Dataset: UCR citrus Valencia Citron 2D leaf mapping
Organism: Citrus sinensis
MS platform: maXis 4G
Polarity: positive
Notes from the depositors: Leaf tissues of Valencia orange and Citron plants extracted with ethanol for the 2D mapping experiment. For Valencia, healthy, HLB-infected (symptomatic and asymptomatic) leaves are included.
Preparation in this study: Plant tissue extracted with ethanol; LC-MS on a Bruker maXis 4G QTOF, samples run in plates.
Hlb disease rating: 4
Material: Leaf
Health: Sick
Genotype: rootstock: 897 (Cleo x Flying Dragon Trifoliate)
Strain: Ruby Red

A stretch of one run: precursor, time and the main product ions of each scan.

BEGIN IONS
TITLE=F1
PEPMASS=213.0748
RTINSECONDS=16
128.9840 21
143.9987 40
146.9954 31
149.0289 36
161.0313 36
170.0381 28
177.0082 27
189.0091 52
191.0370 44
209.0481 100
END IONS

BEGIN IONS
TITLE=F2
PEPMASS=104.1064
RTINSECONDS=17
86.0594 7
87.0431 17
104.1062 100
END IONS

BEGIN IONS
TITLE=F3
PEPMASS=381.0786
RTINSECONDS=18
116.0694 13
136.0753 2
160.0776 2
175.0227 2
176.0716 6
176.9806 2
241.1577 2
246.0584 2
287.0501 6
381.0779 100
END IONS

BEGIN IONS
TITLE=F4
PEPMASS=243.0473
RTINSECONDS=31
182.1250 22
185.0308 26
187.0366 22
189.0542 100
207.9953 22
210.0721 24
211.0111 31
222.9250 29
229.0911 67
241.1476 34
END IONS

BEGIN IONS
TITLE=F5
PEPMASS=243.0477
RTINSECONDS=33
131.0471 23
136.0378 19
155.9697 19
167.0297 18
189.0469 28
207.9902 19
213.9225 20
229.0851 26
235.9549 19
243.0491 100
END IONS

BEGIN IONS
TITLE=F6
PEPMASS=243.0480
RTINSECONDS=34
129.9628 33
131.0482 100
133.0656 37
159.0461 61
189.0519 84
201.0500 36
214.9258 35
215.9452 38
229.0572 40
229.0793 40
END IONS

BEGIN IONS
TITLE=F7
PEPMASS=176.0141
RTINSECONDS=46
97.0634 68
113.9671 55
125.0009 55
150.0161 59
156.9575 64
157.0101 59
157.9979 52
161.0704 86
172.9694 70
173.0349 100
END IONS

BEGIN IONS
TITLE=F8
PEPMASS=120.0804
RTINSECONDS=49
96.9929 16
120.0807 100
END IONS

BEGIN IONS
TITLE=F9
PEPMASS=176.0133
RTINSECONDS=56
84.9598 67
116.9324 52
124.9978 59
133.9282 26
134.9427 39
152.9562 57
157.9661 52
158.0036 100
165.0052 30
176.0106 70
END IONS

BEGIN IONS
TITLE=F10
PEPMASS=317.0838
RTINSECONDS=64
137.0238 17
149.0578 78
155.0355 100
195.0658 18
223.0126 18
261.9058 20
282.9886 19
315.0650 33
315.1061 20
317.0852 80
END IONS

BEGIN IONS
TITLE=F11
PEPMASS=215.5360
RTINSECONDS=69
105.0338 100
145.0526 9
158.9979 15
162.9897 12
168.9834 11
173.0513 13
182.0514 11
193.0595 41
194.9419 15
195.0573 9
END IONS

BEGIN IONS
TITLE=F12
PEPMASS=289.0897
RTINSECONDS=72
174.9700 6
185.0456 8
204.9500 7
215.0472 10
229.0846 25
230.0743 6
243.0282 9
251.0557 6
285.0117 10
289.0889 100
END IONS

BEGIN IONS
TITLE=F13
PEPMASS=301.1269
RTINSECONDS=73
81.0339 10
102.0940 9
105.0338 9
147.1098 9
189.0515 9
197.0133 11
199.0700 9
249.0479 9
259.0977 19
301.1245 100
END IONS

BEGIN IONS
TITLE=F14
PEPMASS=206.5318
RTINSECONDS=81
83.0429 26
105.0339 37
132.0430 26
160.0483 55
165.0251 20
169.0065 19
178.0096 26
178.0519 100
199.1190 27
202.0927 19
END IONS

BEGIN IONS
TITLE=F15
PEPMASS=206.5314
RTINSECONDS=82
98.9727 22
105.0316 72
116.9850 15
132.0425 65
158.9982 26
160.0415 22
178.0483 100
180.9986 15
184.9680 21
188.9713 22
END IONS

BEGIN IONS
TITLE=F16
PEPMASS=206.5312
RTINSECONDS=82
105.0332 100
106.0732 16
149.0666 13
160.0369 16
177.0036 21
178.0525 49
180.0498 14
184.9744 13
194.0497 13
195.0508 17
END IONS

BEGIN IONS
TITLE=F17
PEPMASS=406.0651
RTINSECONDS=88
117.0331 8
145.0285 22
163.0644 7
177.0547 100
178.0580 6
179.0621 5
199.0370 9
233.0275 15
END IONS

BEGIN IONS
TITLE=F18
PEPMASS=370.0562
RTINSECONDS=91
105.0343 7
117.0323 6
145.0282 21
177.0542 100
178.0594 8
197.0182 5
267.0016 6
285.0139 4
327.1628 6
END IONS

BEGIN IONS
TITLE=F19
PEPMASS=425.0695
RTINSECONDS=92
145.0482 5
147.0433 6
177.0533 8
188.0952 5
364.3553 4
381.0788 5
406.1626 4
423.0890 4
423.1613 54
425.0703 100
END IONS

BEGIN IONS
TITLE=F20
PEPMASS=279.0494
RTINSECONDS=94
105.0330 100
128.0630 7
129.1031 8
158.9906 6
177.0099 11
191.0277 10
199.0654 9
219.1737 7
236.0404 10
245.0349 10
END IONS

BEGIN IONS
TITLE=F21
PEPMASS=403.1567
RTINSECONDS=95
105.0320 13
127.0355 12
144.0086 10
157.0710 9
162.0199 8
177.0569 28
259.1102 37
277.1230 9
401.1779 11
403.1599 100
END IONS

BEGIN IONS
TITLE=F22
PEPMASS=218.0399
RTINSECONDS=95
98.9740 10
105.0330 100
184.9781 5
190.0337 5
193.0543 5
194.0293 9
207.0448 6
209.0384 5
209.0732 5
212.9580 5
END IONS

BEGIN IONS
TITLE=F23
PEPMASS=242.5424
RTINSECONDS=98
126.9719 59
145.0280 71
177.0573 97
189.0564 90
190.0997 56
219.0301 56
222.0844 64
230.0566 64
232.0625 75
233.0688 100
END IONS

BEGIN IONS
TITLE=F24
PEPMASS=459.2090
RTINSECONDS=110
137.0609 8
152.0704 20
169.0971 26
213.0761 11
229.0824 10
289.0536 14
413.1828 8
441.2038 8
457.1665 61
459.2105 100
END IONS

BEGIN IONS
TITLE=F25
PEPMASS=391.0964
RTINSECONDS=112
85.0274 19
143.1085 17
255.0530 17
319.0746 23
329.0463 18
347.0472 21
365.0529 21
371.0428 25
389.1357 25
391.0950 100
END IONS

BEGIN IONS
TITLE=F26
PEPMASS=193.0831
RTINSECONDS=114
114.9774 9
121.0822 8
128.9438 8
141.9693 7
158.9958 8
161.0415 10
170.0428 15
179.0431 11
187.9294 8
193.0815 100
END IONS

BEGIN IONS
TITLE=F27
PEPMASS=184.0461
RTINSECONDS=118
97.9686 18
113.9648 32
131.9751 21
141.9620 32
142.9833 15
159.9668 100
170.0412 20
177.9786 18
178.0559 14
179.0531 44
END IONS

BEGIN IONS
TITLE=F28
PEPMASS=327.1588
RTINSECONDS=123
239.0670 12
239.0914 11
247.0404 12
255.0671 11
259.0941 19
270.0919 10
271.0926 19
285.1069 17
297.1096 19
327.1552 100
END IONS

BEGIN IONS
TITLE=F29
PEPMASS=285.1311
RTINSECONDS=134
97.0648 8
175.0376 10
177.0045 11
189.0038 9
220.0341 10
237.0067 9
243.0918 12
263.0730 8
267.1537 14
285.1294 100
END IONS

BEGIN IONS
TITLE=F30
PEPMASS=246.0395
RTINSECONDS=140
87.0013 15
127.0387 40
143.0209 14
177.0522 22
189.0551 100
207.0199 14
221.0178 19
228.0121 17
243.0091 36
246.0405 28
END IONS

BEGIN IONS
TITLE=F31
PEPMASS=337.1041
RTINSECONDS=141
180.0270 7
203.0226 9
207.0614 10
219.0168 7
236.0352 6
287.0591 16
325.0746 6
326.0619 7
335.2176 6
337.1046 100
END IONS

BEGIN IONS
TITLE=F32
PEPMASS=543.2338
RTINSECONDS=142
160.0756 7
175.0706 4
177.0553 16
205.1342 3
207.0644 3
498.4924 5
507.4976 7
519.0118 5
541.2272 9
543.2344 100
END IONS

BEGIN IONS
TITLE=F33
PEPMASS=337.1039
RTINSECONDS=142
119.0442 8
200.0517 8
237.0253 8
257.0442 8
287.0595 12
288.0546 13
319.0799 10
326.0715 10
335.0708 9
337.1028 100
END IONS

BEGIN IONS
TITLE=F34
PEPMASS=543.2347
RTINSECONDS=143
175.0334 22
177.0536 31
275.1339 12
289.0615 16
498.4803 14
499.0020 19
507.4998 44
541.1846 19
541.2280 40
543.2328 100
END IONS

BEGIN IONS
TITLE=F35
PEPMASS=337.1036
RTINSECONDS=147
121.0618 7
169.0498 6
177.0528 6
180.0564 6
266.0480 5
281.0671 6
294.9271 9
306.0636 7
335.0701 10
337.1028 100
END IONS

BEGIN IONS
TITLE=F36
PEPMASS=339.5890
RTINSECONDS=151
128.9926 20
145.0271 42
153.0182 30
219.0241 19
237.0268 19
271.0706 22
273.0736 100
319.0711 31
328.0791 88
337.1028 22
END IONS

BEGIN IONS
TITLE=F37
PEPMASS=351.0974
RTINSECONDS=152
147.0431 10
153.0185 29
219.0150 11
237.0272 16
273.0759 64
274.0800 10
319.0765 35
328.0808 100
329.0822 10
347.0462 10
END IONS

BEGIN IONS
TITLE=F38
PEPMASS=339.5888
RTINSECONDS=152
147.0438 40
153.0181 26
219.0174 24
273.0751 100
274.0779 16
296.9140 15
321.7263 16
328.0827 91
329.0850 21
337.1124 23
END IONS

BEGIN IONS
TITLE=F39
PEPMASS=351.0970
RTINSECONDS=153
153.0177 17
203.0249 5
219.0168 8
237.0296 14
273.0746 67
274.0804 8
319.0771 37
328.0812 100
347.0400 7
349.1391 9
END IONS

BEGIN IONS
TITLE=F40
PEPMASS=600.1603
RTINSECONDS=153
153.0174 24
207.0661 12
273.0778 100
329.0354 12
331.1043 15
347.0487 27
365.0526 18
446.1048 48
491.0825 12
600.1548 45
END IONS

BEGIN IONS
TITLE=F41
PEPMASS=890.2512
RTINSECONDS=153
273.0759 100
274.0750 19
347.0449 20
419.1393 30
420.1325 18
435.1187 30
446.0990 18
581.1879 33
600.6627 18
637.1398 24
END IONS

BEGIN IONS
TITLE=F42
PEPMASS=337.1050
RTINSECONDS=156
105.0692 8
125.0317 9
135.9891 8
203.0479 8
229.0795 11
243.0815 8
282.1174 7
289.1530 7
328.1330 7
337.1043 100
END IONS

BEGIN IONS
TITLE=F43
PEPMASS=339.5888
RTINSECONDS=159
85.0270 67
153.0176 57
163.0132 39
203.0214 30
263.0127 42
273.0738 90
287.0324 39
310.0732 100
319.0668 54
328.0810 75
END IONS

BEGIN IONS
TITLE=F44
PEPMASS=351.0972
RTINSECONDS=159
85.0278 34
153.0189 42
246.0464 25
271.0604 46
273.0761 63
310.0714 100
319.0749 59
328.0812 90
329.0333 20
347.0422 43
END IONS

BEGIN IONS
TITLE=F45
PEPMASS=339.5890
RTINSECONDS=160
153.0194 72
183.0319 48
237.0419 40
271.0551 100
273.0796 47
310.0699 47
319.0798 33
328.0799 84
329.0402 31
337.0976 46
END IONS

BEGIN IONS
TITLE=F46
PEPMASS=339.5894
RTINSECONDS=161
85.0279 30
129.0555 21
147.0416 23
271.0599 100
272.0654 25
273.0756 28
289.0685 16
298.0422 16
318.0609 18
327.0750 17
END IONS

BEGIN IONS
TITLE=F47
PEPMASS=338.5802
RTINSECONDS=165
85.0282 41
145.0311 59
187.0355 44
208.0510 36
241.0609 35
271.0555 100
314.0757 37
327.0677 64
328.0923 58
336.1543 46
END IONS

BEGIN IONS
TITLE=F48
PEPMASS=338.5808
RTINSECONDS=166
81.0336 10
117.0354 11
145.0284 45
149.0587 11
158.9948 9
177.0538 100
221.0049 11
262.8370 14
306.3454 11
321.1038 19
END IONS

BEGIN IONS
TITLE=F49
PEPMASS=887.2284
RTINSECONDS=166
207.0674 7
271.0599 100
272.0640 18
327.0190 8
345.0274 10
363.0394 10
579.1718 47
580.1741 10
635.1226 20
636.1407 7
END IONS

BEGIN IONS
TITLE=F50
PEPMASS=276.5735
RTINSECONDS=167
124.9918 20
147.0430 43
175.0384 67
179.0239 26
203.0256 52
207.0642 100
213.0422 32
222.0447 42
256.0590 29
265.0639 41
END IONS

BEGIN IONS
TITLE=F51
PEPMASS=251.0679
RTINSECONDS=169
98.9798 22
134.1046 18
136.1112 23
148.0468 16
177.0600 25
198.9208 15
210.0696 15
234.9605 28
237.0231 15
251.0714 100
END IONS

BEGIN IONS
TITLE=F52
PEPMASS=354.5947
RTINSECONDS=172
153.0208 25
189.0324 21
203.1188 15
237.0217 21
253.0528 30
277.0884 18
303.0857 20
331.0541 26
337.1019 26
343.0849 100
END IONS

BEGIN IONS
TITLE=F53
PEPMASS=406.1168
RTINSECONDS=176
251.0917 6
279.0910 22
297.1016 100
298.1065 7
315.1137 16
316.1169 5
383.0986 23
385.1130 4
END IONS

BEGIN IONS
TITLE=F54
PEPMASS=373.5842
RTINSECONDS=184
85.0281 7
147.0435 11
153.0191 44
221.0314 7
273.0750 100
274.0771 15
311.0538 5
319.0804 8
347.0451 5
365.0682 11
END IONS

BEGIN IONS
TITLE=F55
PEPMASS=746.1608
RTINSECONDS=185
329.0283 11
347.0491 22
365.0596 28
389.0606 10
491.0783 13
637.1420 27
705.1462 24
723.0507 10
723.1443 100
724.1440 42
END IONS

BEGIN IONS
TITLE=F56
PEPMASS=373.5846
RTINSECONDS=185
85.0285 5
152.9877 5
153.0175 45
170.9981 7
203.0219 6
225.0065 5
273.0751 100
274.0815 15
365.0755 13
366.0796 5
END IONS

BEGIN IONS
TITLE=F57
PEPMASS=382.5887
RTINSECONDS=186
153.0196 23
180.1830 14
230.0869 13
237.0246 13
260.9815 13
273.0739 100
313.1430 27
329.0946 14
353.1414 15
362.1023 14
END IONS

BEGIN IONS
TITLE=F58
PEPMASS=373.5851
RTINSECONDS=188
132.0495 15
148.9772 15
153.0167 54
173.9593 17
237.0247 16
271.1031 15
273.0744 100
303.0482 15
327.1562 26
347.0563 19
END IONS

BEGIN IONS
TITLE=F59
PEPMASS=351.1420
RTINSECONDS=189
178.9901 16
207.0596 17
208.0697 34
247.1321 93
248.1388 23
326.9467 17
327.0779 24
330.3866 16
349.1438 64
351.1451 100
END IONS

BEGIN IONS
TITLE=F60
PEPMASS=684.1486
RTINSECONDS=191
85.0277 10
129.0567 9
271.0596 100
293.0447 21
327.0186 9
345.0306 10
363.0410 15
611.6185 10
665.1667 14
666.1694 8
END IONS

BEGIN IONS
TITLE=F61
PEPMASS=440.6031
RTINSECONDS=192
119.0498 14
175.0386 36
207.0641 44
208.0704 10
390.0818 10
399.0356 17
411.0826 16
420.0896 100
421.0892 14
429.0483 25
END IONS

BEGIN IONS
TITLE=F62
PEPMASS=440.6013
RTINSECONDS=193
175.0411 21
177.0567 18
207.0659 30
281.0496 10
315.0044 9
401.0519 11
411.0860 12
420.0903 100
422.0901 13
429.0571 13
END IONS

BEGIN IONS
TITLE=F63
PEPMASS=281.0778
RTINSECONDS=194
107.0869 84
123.0882 63
145.0968 97
152.0785 61
158.9970 93
177.0072 82
245.0002 61
253.0950 89
262.1127 100
269.0544 63
END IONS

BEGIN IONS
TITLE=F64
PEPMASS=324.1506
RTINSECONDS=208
116.9857 83
158.9964 78
177.0049 100
219.0159 93
229.0443 65
285.1098 78
299.0911 83
300.1423 100
307.1554 83
307.2683 82
END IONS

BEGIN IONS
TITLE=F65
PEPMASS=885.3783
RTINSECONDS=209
146.0616 9
157.0966 7
185.0863 6
259.0711 4
260.1022 5
261.1222 9
286.1537 6
330.1463 16
331.1453 4
885.3776 100
END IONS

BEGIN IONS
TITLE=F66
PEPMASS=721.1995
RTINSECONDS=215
85.0293 5
147.0421 8
148.8469 4
175.0393 27
207.0657 100
208.0681 7
361.0623 4
487.0894 5
651.1570 12
652.1722 7
END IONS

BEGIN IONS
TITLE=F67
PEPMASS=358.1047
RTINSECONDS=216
85.0266 18
153.0178 51
161.0585 27
225.0070 17
262.0624 17
287.0891 43
317.0756 55
318.0857 16
326.0836 66
335.0896 100
END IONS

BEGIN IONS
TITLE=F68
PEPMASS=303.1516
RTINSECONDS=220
215.1453 4
253.1388 5
259.0983 18
263.8957 5
285.0376 6
288.1514 8
288.2768 5
294.1086 5
294.1464 7
303.1540 100
END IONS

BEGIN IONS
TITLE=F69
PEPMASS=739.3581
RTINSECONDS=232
159.0921 3
195.1123 3
217.0976 3
256.1466 4
284.1400 5
309.1540 3
314.1515 3
642.3040 7
711.3611 8
739.3558 100
END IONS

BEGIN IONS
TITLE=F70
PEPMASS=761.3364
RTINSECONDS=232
389.1572 6
389.6627 4
406.1690 3
472.2446 3
584.1844 3
733.3524 8
734.3582 5
737.1379 4
758.3307 3
761.3384 100
END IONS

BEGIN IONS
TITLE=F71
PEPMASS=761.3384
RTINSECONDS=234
389.1574 4
389.6573 5
622.2731 2
651.1729 2
733.3413 4
734.3438 2
737.1535 7
758.8311 5
759.2904 2
761.3353 100
END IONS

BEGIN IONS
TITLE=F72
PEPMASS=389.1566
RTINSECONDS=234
130.0648 23
170.0579 5
282.1074 2
307.1211 2
324.1168 2
325.1280 3
348.1435 2
375.1606 2
387.1281 2
389.1568 100
END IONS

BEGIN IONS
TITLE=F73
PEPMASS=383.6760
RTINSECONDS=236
213.1635 6
307.1463 7
316.1624 8
333.1433 10
335.1561 13
360.6747 6
368.6725 8
374.6706 16
382.1572 7
383.6761 100
END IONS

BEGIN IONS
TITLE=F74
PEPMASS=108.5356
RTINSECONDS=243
86.0049 14
89.5054 7
95.7439 6
96.0115 5
98.5117 100
END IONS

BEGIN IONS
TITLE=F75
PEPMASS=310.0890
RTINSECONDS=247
135.1139 13
139.1108 19
158.9978 11
163.0376 26
173.0115 14
191.0184 14
267.0872 50
275.0748 11
293.2199 14
310.0880 100
END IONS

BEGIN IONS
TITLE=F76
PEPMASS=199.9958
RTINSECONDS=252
84.9591 16
117.0463 17
128.9500 16
157.9994 16
158.9689 48
176.0112 54
176.9791 100
185.0473 37
194.9914 18
199.9946 55
END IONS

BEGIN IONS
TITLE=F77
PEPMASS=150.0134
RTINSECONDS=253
118.0340 8
132.0033 31
150.0147 100
END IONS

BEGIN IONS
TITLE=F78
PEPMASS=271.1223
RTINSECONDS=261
183.0284 15
229.0829 19
242.0417 15
251.0295 14
251.0698 14
251.1006 17
252.1127 16
253.1073 14
257.0682 100
259.1208 32
END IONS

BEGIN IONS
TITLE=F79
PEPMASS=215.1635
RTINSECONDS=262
136.1334 80
144.0244 70
155.0915 80
161.1291 65
161.1901 74
179.0460 65
183.9322 87
185.1028 100
193.0586 57
204.0597 61
END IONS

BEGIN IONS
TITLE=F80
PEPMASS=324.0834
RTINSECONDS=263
111.0799 20
134.0625 17
163.0690 17
183.0823 21
220.9399 18
253.1247 18
281.0805 100
285.1042 29
306.1787 17
314.0877 18
END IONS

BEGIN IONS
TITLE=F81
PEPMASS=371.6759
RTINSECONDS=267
285.1433 5
313.6590 3
327.6518 8
328.1501 4
340.6580 5
341.1602 6
349.6624 15
350.1675 4
362.6708 5
371.6763 100
END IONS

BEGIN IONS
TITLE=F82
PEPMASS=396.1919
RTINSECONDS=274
206.0702 2
284.1301 2
297.1457 2
357.1538 2
382.1936 9
382.6975 4
383.2044 2
387.6773 4
388.1721 2
396.1924 100
END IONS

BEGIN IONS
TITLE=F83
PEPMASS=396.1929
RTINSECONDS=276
265.1232 11
294.9906 10
303.8823 11
306.1427 19
338.1169 11
349.0548 17
382.6963 12
387.6854 10
388.1795 14
396.1931 100
END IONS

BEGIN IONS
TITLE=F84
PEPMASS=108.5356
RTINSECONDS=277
86.0076 48
87.0024 43
96.0096 100
105.0116 20
END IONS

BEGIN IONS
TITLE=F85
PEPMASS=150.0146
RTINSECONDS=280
89.0590 9
105.0318 8
122.0211 16
128.0159 12
132.0010 29
146.0312 15
150.0139 100
END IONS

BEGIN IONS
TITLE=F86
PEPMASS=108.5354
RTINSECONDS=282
87.0041 34
96.0082 44
98.5121 100
105.0011 8
END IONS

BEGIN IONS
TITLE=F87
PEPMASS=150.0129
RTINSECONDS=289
97.0055 8
105.0295 13
109.0701 12
110.0074 12
131.9988 8
139.0488 9
144.9986 10
150.0119 100
END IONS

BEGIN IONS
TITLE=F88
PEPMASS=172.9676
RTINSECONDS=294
122.0189 12
130.0377 10
131.0013 10
132.0026 43
133.0357 11
133.9815 19
142.9803 14
150.0138 100
169.0607 11
170.0488 20
END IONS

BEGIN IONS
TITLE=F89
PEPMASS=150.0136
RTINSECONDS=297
89.0540 9
104.0092 9
109.0608 9
110.0129 14
111.0082 9
128.0147 12
132.0012 11
135.0259 10
140.0227 10
150.0132 100
END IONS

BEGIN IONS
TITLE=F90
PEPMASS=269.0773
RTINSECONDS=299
172.0723 12
200.0683 11
201.0798 26
214.0460 13
214.0645 9
229.0751 14
241.0533 11
245.0938 10
257.0685 100
260.9106 10
END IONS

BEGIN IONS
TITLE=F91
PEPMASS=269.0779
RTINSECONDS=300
186.0593 16
200.0681 9
207.0425 10
211.1359 10
214.0531 30
215.0691 10
229.0744 36
236.9508 10
257.0658 100
262.9117 11
END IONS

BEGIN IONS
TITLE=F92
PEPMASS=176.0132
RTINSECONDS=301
102.9676 38
139.0539 53
141.9001 34
151.0465 100
152.9688 47
157.9627 78
159.9745 44
173.0020 44
174.0614 78
176.0146 62
END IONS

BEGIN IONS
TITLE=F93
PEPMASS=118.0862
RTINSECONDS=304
95.0135 9
96.9936 6
118.0846 100
END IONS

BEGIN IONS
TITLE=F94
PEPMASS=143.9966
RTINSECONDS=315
84.9502 12
120.0239 18
122.0209 100
129.0652 11
133.9795 13
135.0070 12
137.9996 10
143.9971 11
END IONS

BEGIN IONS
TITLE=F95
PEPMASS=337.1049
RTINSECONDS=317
84.9629 7
244.9658 6
261.1078 9
294.9195 11
304.0385 5
312.9265 10
324.9070 6
326.1294 6
333.8579 5
337.1017 100
END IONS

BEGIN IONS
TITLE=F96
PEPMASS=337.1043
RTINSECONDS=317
179.9801 8
229.0862 6
242.9216 11
271.0805 7
301.0117 6
305.8838 9
308.9047 11
315.0979 9
317.9408 7
337.1032 100
END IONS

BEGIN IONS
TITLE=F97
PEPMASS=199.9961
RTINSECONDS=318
117.9516 12
141.0366 11
167.0340 12
176.0161 19
176.9789 19
177.0470 13
185.0462 19
197.0690 14
198.0576 19
199.9960 100
END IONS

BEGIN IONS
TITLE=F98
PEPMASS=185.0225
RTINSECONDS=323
127.0530 28
133.9800 61
142.9865 71
143.9834 39
161.0400 44
163.0067 30
170.0402 100
171.0422 29
179.0439 53
182.0588 92
END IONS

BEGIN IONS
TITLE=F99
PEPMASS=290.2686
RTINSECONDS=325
97.1029 15
220.0874 19
229.0794 16
242.2470 34
251.0672 53
261.7404 19
269.0836 19
275.0764 43
275.2005 14
290.2671 100
END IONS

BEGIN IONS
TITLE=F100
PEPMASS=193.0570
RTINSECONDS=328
124.0351 29
152.0323 50
157.0653 12
160.0109 20
161.0353 92
170.0426 100
175.0370 13
179.0486 60
184.0507 26
193.0582 43
END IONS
